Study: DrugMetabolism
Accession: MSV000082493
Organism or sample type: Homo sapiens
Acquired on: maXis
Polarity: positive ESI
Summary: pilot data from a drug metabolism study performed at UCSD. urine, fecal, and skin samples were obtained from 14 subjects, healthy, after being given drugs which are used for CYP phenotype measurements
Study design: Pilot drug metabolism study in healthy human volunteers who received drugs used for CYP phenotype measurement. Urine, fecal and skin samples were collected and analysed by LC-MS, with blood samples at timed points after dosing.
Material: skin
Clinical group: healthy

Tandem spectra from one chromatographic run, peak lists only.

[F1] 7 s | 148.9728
mass/charge & intensity \\
127.9609 & 83 \\
106.0325 & 50 \\
105.0288 & 100 \\
104.0062 & 86 \\
88.0086 & 69 \\
80.9862 & 69 \\

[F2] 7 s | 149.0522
mass/charge & intensity \\
105.0330 & 100 \\
97.9855 & 49 \\

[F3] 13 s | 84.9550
mass/charge & intensity \\
84.9545 & 100 \\
84.9233 & 3 \\
84.0791 & 4 \\
84.0392 & 4 \\
84.0059 & 3 \\

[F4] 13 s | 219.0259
mass/charge & intensity \\
219.0253 & 100 \\
209.0471 & 31 \\
208.0396 & 8 \\
203.0507 & 2 \\
201.0466 & 3 \\
201.0109 & 3 \\
200.9333 & 3 \\
200.0430 & 45 \\
200.0112 & 2 \\
199.2259 & 3 \\
199.0475 & 2 \\
198.0126 & 3 \\
192.0558 & 3 \\
191.0381 & 25 \\
187.0036 & 2 \\
185.0580 & 2 \\
182.9937 & 4 \\
182.0369 & 7 \\
180.9357 & 2 \\
177.0533 & 2 \\
177.0080 & 6 \\
176.0352 & 3 \\
173.0144 & 2 \\
171.1148 & 3 \\
170.0297 & 8 \\
167.9920 & 4 \\
164.0332 & 2 \\
156.0122 & 3 \\
152.9932 & 3 \\
148.0140 & 2 \\
146.9963 & 2 \\
146.0191 & 5 \\
138.0230 & 3 \\
128.9984 & 2 \\
127.0370 & 3 \\
113.0137 & 2 \\

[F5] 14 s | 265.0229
mass/charge & intensity \\
265.0227 & 45 \\
255.0456 & 14 \\
249.0463 & 10 \\
248.1125 & 58 \\
237.0296 & 24 \\
230.1005 & 10 \\
223.0138 & 51 \\
219.0200 & 24 \\
207.0216 & 10 \\
205.0095 & 13 \\
200.9759 & 21 \\
192.9997 & 29 \\
192.0556 & 52 \\
190.0340 & 14 \\
189.0084 & 29 \\
185.0285 & 14 \\
183.0490 & 23 \\
181.0031 & 13 \\
177.0473 & 27 \\
177.0045 & 50 \\
175.0231 & 10 \\
174.9935 & 11 \\
174.0418 & 16 \\
173.0326 & 15 \\
170.9937 & 44 \\
162.9892 & 100 \\
162.0304 & 12 \\
158.9920 & 64 \\
147.0390 & 17 \\
145.0146 & 14 \\
144.9800 & 28 \\
143.0149 & 13 \\
128.9803 & 13 \\
127.0367 & 16 \\
116.9833 & 11 \\
98.9705 & 19 \\

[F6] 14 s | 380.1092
mass/charge & intensity \\
290.0760 & 12 \\
203.0517 & 100 \\
200.0438 & 51 \\
191.0386 & 4 \\

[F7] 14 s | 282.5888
mass/charge & intensity \\
281.0688 & 4 \\
263.0611 & 6 \\
203.0383 & 4 \\
200.0445 & 8 \\
193.0534 & 24 \\
192.0544 & 100 \\
191.0401 & 8 \\
185.0284 & 5 \\
184.0478 & 5 \\
183.0503 & 45 \\
173.0303 & 4 \\
162.0423 & 9 \\
161.0275 & 6 \\
153.0387 & 6 \\
147.0385 & 7 \\
145.0459 & 7 \\
138.0307 & 4 \\
127.0349 & 4 \\

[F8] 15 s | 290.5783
mass/charge & intensity \\
209.0496 & 10 \\
201.0463 & 6 \\
200.0438 & 100 \\
191.0381 & 21 \\
155.0254 & 9 \\
127.0355 & 4 \\

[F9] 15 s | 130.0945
mass/charge & intensity \\
130.0945 & 100 \\
113.0848 & 6 \\
112.0834 & 79 \\
84.0386 & 5 \\

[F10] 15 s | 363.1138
mass/charge & intensity \\
361.0745 & 16 \\
353.0959 & 11 \\
305.0782 & 10 \\
299.0679 & 10 \\
290.0735 & 31 \\
282.0889 & 10 \\
281.0771 & 18 \\
275.0649 & 27 \\
274.0799 & 25 \\
273.0765 & 51 \\
272.0649 & 100 \\
265.0790 & 10 \\
264.0788 & 34 \\
263.0581 & 20 \\
255.0649 & 18 \\
245.0537 & 13 \\
237.1406 & 10 \\
209.0504 & 34 \\
208.0448 & 13 \\
203.0527 & 47 \\
200.0440 & 95 \\
193.0547 & 12 \\
192.0551 & 33 \\
191.0367 & 24 \\
185.0430 & 16 \\
183.0880 & 11 \\
183.0486 & 15 \\
182.0787 & 37 \\
176.0312 & 13 \\
173.0259 & 10 \\
165.0546 & 10 \\
155.0177 & 10 \\
147.0286 & 9 \\
145.0454 & 15 \\
127.0387 & 30 \\
115.0337 & 11 \\

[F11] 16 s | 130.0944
mass/charge & intensity \\
130.0941 & 100 \\
113.0864 & 2 \\
112.0830 & 55 \\
85.0246 & 3 \\
84.0723 & 3 \\
84.0391 & 13 \\

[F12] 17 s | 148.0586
mass/charge & intensity \\
148.0572 & 100 \\
137.0502 & 4 \\
135.0323 & 4 \\
131.0484 & 7 \\
130.0957 & 19 \\
130.0464 & 98 \\
128.9476 & 11 \\
123.9597 & 14 \\
105.0273 & 7 \\
102.0510 & 62 \\
84.0406 & 35 \\

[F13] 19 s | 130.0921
mass/charge & intensity \\
130.0945 & 100 \\
112.0832 & 97 \\
84.0769 & 7 \\
84.0390 & 10 \\

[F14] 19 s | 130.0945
mass/charge & intensity \\
130.0943 & 100 \\
113.0876 & 8 \\
112.0835 & 73 \\
85.0445 & 3 \\
84.0393 & 52 \\

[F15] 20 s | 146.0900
mass/charge & intensity \\
146.0893 & 100 \\
132.0289 & 9 \\
129.0642 & 8 \\
128.9774 & 7 \\
128.9479 & 7 \\
128.0746 & 6 \\
128.0314 & 6 \\
127.0347 & 5 \\
119.0645 & 10 \\
118.0227 & 7 \\
116.9445 & 8 \\
115.0299 & 9 \\
111.0412 & 20 \\
109.0217 & 18 \\
104.0735 & 8 \\
99.0385 & 9 \\
97.0245 & 8 \\
95.0082 & 10 \\
87.0366 & 12 \\
86.0533 & 13 \\
83.0410 & 9 \\
81.0358 & 8 \\

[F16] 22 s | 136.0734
mass/charge & intensity \\
136.0707 & 100 \\
128.0391 & 7 \\
121.0361 & 5 \\
120.0387 & 8 \\
119.0492 & 15 \\
106.9925 & 5 \\
91.0420 & 9 \\

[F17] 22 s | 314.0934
mass/charge & intensity \\
314.0899 & 21 \\
278.1057 & 5 \\
271.9956 & 5 \\
266.0641 & 4 \\
264.0943 & 6 \\
254.0987 & 4 \\
224.9951 & 6 \\
223.9437 & 4 \\
187.1326 & 4 \\
186.9641 & 5 \\
184.0592 & 8 \\
183.0783 & 6 \\
182.0836 & 10 \\
179.0268 & 6 \\
178.0679 & 7 \\
165.0533 & 4 \\
164.0560 & 11 \\
162.9693 & 4 \\
153.0666 & 4 \\
150.0612 & 15 \\
149.0571 & 100 \\
145.0436 & 4 \\
137.0589 & 8 \\
136.0593 & 22 \\
125.0540 & 5 \\
105.0310 & 8 \\
97.0143 & 5 \\

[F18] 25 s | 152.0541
mass/charge & intensity \\
152.0563 & 100 \\
147.0288 & 9 \\
135.0407 & 15 \\
133.0190 & 10 \\
130.0079 & 7 \\
129.0221 & 6 \\
127.0037 & 6 \\
116.9427 & 5 \\
107.9567 & 5 \\
87.9959 & 9 \\

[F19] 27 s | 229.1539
mass/charge & intensity \\
229.1552 & 100 \\
213.1049 & 12 \\
212.9780 & 7 \\
212.0897 & 6 \\
211.0585 & 7 \\
206.9601 & 10 \\
205.9790 & 6 \\
200.9933 & 7 \\
188.9134 & 8 \\
187.9593 & 5 \\
186.9505 & 28 \\
185.9823 & 8 \\
184.0509 & 19 \\
182.0827 & 6 \\
181.9541 & 14 \\
181.9320 & 6 \\
179.0209 & 7 \\
175.0418 & 7 \\
169.0728 & 7 \\
166.0037 & 7 \\
163.9219 & 11 \\
159.9635 & 7 \\
157.9755 & 6 \\
149.0561 & 37 \\
146.9229 & 5 \\
142.0828 & 8 \\
135.9374 & 6 \\
132.9729 & 6 \\
131.9682 & 5 \\
129.0701 & 5 \\
128.9488 & 7 \\
125.0628 & 10 \\
116.9699 & 6 \\
107.9397 & 12 \\
93.0662 & 6 \\

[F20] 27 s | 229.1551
mass/charge & intensity \\
229.1526 & 100 \\
219.0529 & 7 \\
217.0334 & 11 \\
211.0727 & 10 \\
210.0889 & 8 \\
208.9866 & 6 \\
206.9774 & 6 \\
206.9534 & 5 \\
205.9867 & 7 \\
204.9667 & 17 \\
197.0401 & 11 \\
193.9992 & 6 \\
186.9560 & 14 \\
184.0598 & 20 \\
181.9527 & 6 \\
180.0327 & 7 \\
177.9553 & 5 \\
175.0395 & 7 \\
169.0074 & 6 \\
168.0627 & 7 \\
167.9652 & 5 \\
166.0478 & 5 \\
163.9439 & 9 \\
157.9667 & 5 \\
153.0638 & 5 \\
151.0605 & 7 \\
149.9621 & 7 \\
149.0596 & 17 \\
148.9544 & 6 \\
146.9588 & 6 \\
145.9281 & 8 \\
142.0820 & 28 \\
130.9659 & 5 \\
125.0527 & 7 \\
113.9574 & 11 \\
105.0331 & 7 \\

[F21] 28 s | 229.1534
mass/charge & intensity \\
229.1528 & 100 \\
225.0291 & 4 \\
212.0181 & 4 \\
211.0996 & 4 \\
211.0616 & 5 \\
210.1539 & 6 \\
209.0025 & 5 \\
205.9650 & 3 \\
205.9169 & 3 \\
204.9677 & 8 \\
203.0164 & 6 \\
200.0606 & 6 \\
199.0634 & 4 \\
192.9988 & 3 \\
189.0059 & 4 \\
184.0609 & 9 \\
183.0241 & 4 \\
182.0070 & 5 \\
181.9318 & 4 \\
174.9863 & 5 \\
170.0793 & 4 \\
167.0312 & 4 \\
166.0487 & 4 \\
166.0266 & 3 \\
165.0905 & 3 \\
163.9335 & 8 \\
149.0570 & 20 \\
146.9585 & 5 \\
142.0831 & 5 \\
124.0425 & 5 \\
123.0865 & 4 \\
121.0602 & 4 \\
113.9606 & 4 \\
113.0212 & 3 \\
105.0293 & 4 \\
101.0172 & 3 \\

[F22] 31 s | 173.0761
mass/charge & intensity \\
173.0775 & 100 \\
167.9766 & 5 \\
167.9505 & 8 \\
165.0066 & 3 \\
163.9684 & 5 \\
159.0328 & 3 \\
158.9941 & 6 \\
155.9794 & 3 \\
155.0786 & 4 \\
155.0261 & 5 \\
149.9640 & 6 \\
143.9963 & 4 \\
143.0010 & 4 \\
141.0190 & 3 \\
135.9346 & 3 \\
131.0936 & 5 \\
128.9475 & 12 \\
127.0748 & 5 \\
123.9433 & 8 \\
118.0226 & 6 \\
116.0720 & 4 \\
115.0423 & 5 \\
113.9557 & 4 \\
113.0673 & 5 \\
113.0345 & 5 \\
105.9305 & 19 \\
90.9426 & 3 \\
84.9552 & 4 \\

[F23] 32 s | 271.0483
mass/charge & intensity \\
271.0471 & 11 \\
269.1612 & 5 \\
255.0376 & 7 \\
253.9988 & 8 \\
253.0038 & 9 \\
249.9499 & 5 \\
249.0333 & 9 \\
247.9610 & 8 \\
231.0339 & 11 \\
229.9893 & 18 \\
228.0093 & 8 \\
227.1448 & 7 \\
216.9809 & 5 \\
215.0341 & 8 \\
211.9921 & 7 \\
209.1140 & 7 \\
209.0403 & 9 \\
204.0632 & 7 \\
192.0630 & 5 \\
192.0232 & 5 \\
191.0256 & 77 \\
175.0597 & 10 \\
173.0090 & 100 \\
156.0054 & 7 \\
155.0649 & 15 \\
154.9951 & 14 \\
150.0995 & 10 \\
149.0562 & 8 \\
141.9920 & 7 \\
139.0350 & 10 \\
133.1020 & 9 \\
126.0526 & 8 \\
124.0713 & 8 \\
86.0556 & 8 \\

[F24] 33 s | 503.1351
mass/charge & intensity \\
503.1349 & 100 \\
476.9584 & 3 \\
465.0371 & 4 \\
415.4695 & 3 \\
409.1011 & 4 \\
400.4146 & 3 \\
395.1141 & 4 \\
394.1148 & 4 \\
388.0604 & 3 \\
387.1030 & 7 \\
386.0027 & 4 \\
384.1335 & 4 \\
378.8264 & 3 \\
351.0653 & 3 \\
349.0690 & 4 \\
342.0826 & 3 \\
341.0846 & 12 \\
325.1252 & 3 \\
325.0851 & 5 \\
310.0667 & 4 \\
305.0536 & 4 \\
284.1024 & 4 \\
271.0479 & 3 \\
269.0455 & 4 \\
257.0938 & 4 \\
257.0644 & 3 \\
227.0876 & 4 \\
215.1411 & 4 \\
210.9668 & 4 \\
200.0464 & 4 \\
195.0807 & 3 \\
191.0245 & 5 \\
189.0732 & 5 \\
177.0142 & 3 \\
98.9455 & 4 \\
87.0398 & 3 \\

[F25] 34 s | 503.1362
mass/charge & intensity \\
503.1371 & 100 \\
434.0897 & 3 \\
405.0816 & 4 \\
404.0992 & 3 \\
403.0368 & 4 \\
397.1663 & 3 \\
385.0045 & 3 \\
376.1104 & 4 \\
368.9753 & 3 \\
359.0258 & 6 \\
356.1138 & 3 \\
351.0833 & 3 \\
343.0563 & 3 \\
341.0891 & 13 \\
340.0766 & 6 \\
333.9138 & 3 \\
331.1369 & 4 \\
325.0781 & 5 \\
325.0086 & 4 \\
323.9989 & 4 \\
323.0981 & 3 \\
322.0787 & 5 \\
305.9800 & 3 \\
301.0857 & 3 \\
295.0717 & 3 \\
289.8169 & 6 \\
261.1052 & 11 \\
251.0521 & 4 \\
241.1063 & 4 \\
229.9445 & 3 \\
189.0099 & 3 \\
186.9354 & 4 \\
177.0184 & 10 \\
168.0819 & 5 \\
163.0574 & 6 \\
145.0485 & 3 \\

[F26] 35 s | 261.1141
mass/charge & intensity \\
233.0450 & 27 \\
228.1703 & 34 \\
219.0358 & 51 \\
217.9522 & 53 \\
216.1229 & 44 \\
201.0382 & 100 \\
200.0506 & 31 \\
197.0381 & 44 \\
196.1324 & 39 \\
181.0446 & 31 \\
160.0762 & 41 \\
145.0560 & 47 \\
127.0367 & 37 \\

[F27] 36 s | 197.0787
mass/charge & intensity \\
197.0764 & 100 \\
190.9675 & 6 \\
187.9660 & 5 \\
186.9848 & 7 \\
173.9873 & 9 \\
172.9648 & 6 \\
168.9785 & 5 \\
154.9626 & 9 \\
149.0456 & 8 \\
142.9623 & 6 \\
137.0918 & 6 \\
137.0583 & 14 \\
128.0397 & 6 \\
117.9304 & 5 \\
112.0225 & 7 \\
105.0267 & 6 \\
93.0674 & 7 \\

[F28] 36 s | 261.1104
mass/charge & intensity \\
261.1103 & 100 \\
244.0983 & 5 \\
237.0332 & 6 \\
219.0170 & 6 \\
218.9550 & 5 \\
218.0573 & 6 \\
217.0130 & 4 \\
211.0487 & 8 \\
208.0588 & 7 \\
194.0305 & 6 \\
193.0248 & 7 \\
190.0180 & 11 \\
189.0229 & 5 \\
175.0662 & 12 \\
165.9843 & 7 \\
160.9793 & 7 \\
156.9933 & 4 \\
140.0286 & 9 \\
104.1020 & 4 \\

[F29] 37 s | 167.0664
mass/charge & intensity \\
167.0676 & 80 \\
163.0155 & 5 \\
149.0465 & 8 \\
145.0574 & 7 \\
143.9989 & 9 \\
135.0410 & 8 \\
129.9385 & 9 \\
126.9484 & 7 \\
125.9820 & 14 \\
122.9546 & 7 \\
121.0823 & 19 \\
121.0620 & 14 \\
120.9792 & 13 \\
120.0768 & 100 \\
107.0452 & 5 \\
106.0326 & 8 \\
103.0502 & 12 \\
84.9537 & 21 \\

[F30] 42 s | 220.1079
mass/charge & intensity \\
220.1094 & 37 \\
217.9722 & 6 \\
214.9190 & 7 \\
209.0642 & 6 \\
209.0273 & 5 \\
209.0019 & 4 \\
195.0630 & 8 \\
192.9824 & 8 \\
181.0479 & 7 \\
178.0753 & 9 \\
177.9549 & 12 \\
177.1190 & 25 \\
176.1169 & 100 \\
175.9301 & 4 \\
172.9804 & 10 \\
170.9169 & 5 \\
163.0834 & 11 \\
159.0373 & 8 \\
158.9650 & 7 \\
154.9432 & 5 \\
150.9975 & 5 \\
133.0306 & 6 \\
129.0533 & 7 \\
105.0306 & 6 \\
95.0576 & 12 \\

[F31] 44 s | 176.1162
mass/charge & intensity \\
176.1177 & 100 \\
162.9762 & 9 \\
161.9989 & 9 \\
159.0981 & 10 \\
157.0539 & 7 \\
149.0839 & 6 \\
146.9822 & 8 \\
131.0332 & 9 \\
115.0709 & 8 \\
112.0367 & 5 \\
100.9849 & 6 \\
95.0547 & 9 \\

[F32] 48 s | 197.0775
mass/charge & intensity \\
197.0775 & 100 \\
192.9976 & 6 \\
183.9598 & 6 \\
179.0706 & 5 \\
176.0218 & 7 \\
175.9699 & 4 \\
174.9740 & 8 \\
165.0513 & 14 \\
163.0340 & 7 \\
155.0202 & 6 \\
150.0630 & 8 \\
140.0688 & 5 \\
138.0609 & 6 \\
137.0561 & 5 \\
119.9459 & 4 \\
97.0292 & 5 \\

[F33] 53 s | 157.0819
mass/charge & intensity \\
157.0797 & 100 \\
142.9870 & 9 \\
142.9648 & 5 \\
138.0235 & 5 \\
137.0192 & 10 \\
133.9708 & 10 \\
128.9470 & 5 \\
128.0200 & 6 \\
126.9512 & 4 \\
111.1162 & 4 \\
111.0427 & 7 \\
110.0673 & 4 \\
106.9906 & 9 \\
91.9362 & 6 \\

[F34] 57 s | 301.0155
mass/charge & intensity \\
301.0183 & 11 \\
285.0733 & 6 \\
285.0232 & 4 \\
283.0368 & 6 \\
278.9949 & 6 \\
277.0424 & 6 \\
275.0578 & 7 \\
263.0647 & 5 \\
259.9918 & 4 \\
248.9417 & 5 \\
241.2030 & 7 \\
231.0297 & 7 \\
223.0533 & 27 \\
222.0554 & 12 \\
221.0569 & 100 \\
220.9755 & 5 \\
219.0366 & 5 \\
207.0709 & 7 \\
204.0341 & 8 \\
203.8732 & 4 \\
200.0222 & 4 \\
198.1225 & 6 \\
187.0898 & 8 \\
186.0893 & 31 \\
185.0752 & 17 \\
169.0885 & 5 \\
165.0139 & 7 \\
151.0370 & 5 \\

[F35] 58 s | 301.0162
mass/charge & intensity \\
301.0172 & 13 \\
223.0542 & 22 \\
222.0548 & 5 \\
221.0586 & 100 \\
186.0874 & 17 \\
185.0766 & 9 \\
157.0800 & 4 \\

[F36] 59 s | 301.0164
mass/charge & intensity \\
301.0189 & 23 \\
223.0550 & 10 \\
222.0601 & 8 \\
221.0591 & 100 \\
186.0882 & 14 \\
185.0797 & 10 \\
157.0795 & 6 \\

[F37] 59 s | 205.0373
mass/charge & intensity \\
205.0413 & 48 \\
188.1287 & 82 \\
183.9600 & 52 \\
178.9770 & 27 \\
170.1169 & 62 \\
158.9945 & 42 \\
132.0417 & 37 \\
127.0804 & 49 \\
121.0614 & 31 \\
102.0500 & 42 \\
99.0745 & 31 \\
76.0712 & 100 \\

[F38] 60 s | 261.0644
mass/charge & intensity \\
247.0808 & 66 \\
247.0137 & 72 \\
238.9783 & 69 \\
236.9845 & 53 \\
223.0087 & 69 \\
216.1186 & 53 \\
214.9975 & 56 \\
214.9277 & 56 \\
208.0101 & 69 \\
203.0726 & 84 \\
201.0584 & 84 \\
197.1256 & 66 \\
195.9570 & 62 \\
177.9474 & 69 \\
176.9813 & 56 \\
172.9718 & 50 \\
151.0237 & 53 \\
137.0530 & 59 \\
132.1098 & 100 \\
85.0255 & 75 \\

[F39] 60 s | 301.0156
mass/charge & intensity \\
301.0164 & 6 \\
223.0543 & 21 \\
222.0639 & 6 \\
221.0584 & 100 \\
204.0338 & 9 \\
186.0886 & 17 \\
185.0781 & 6 \\
157.0820 & 15 \\

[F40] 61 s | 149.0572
mass/charge & intensity \\
149.0544 & 100 \\
134.0138 & 8 \\
130.9618 & 9 \\
130.0446 & 4 \\
121.0303 & 6 \\
105.0300 & 11 \\
102.9654 & 5 \\
84.9552 & 8 \\
81.0385 & 7 \\
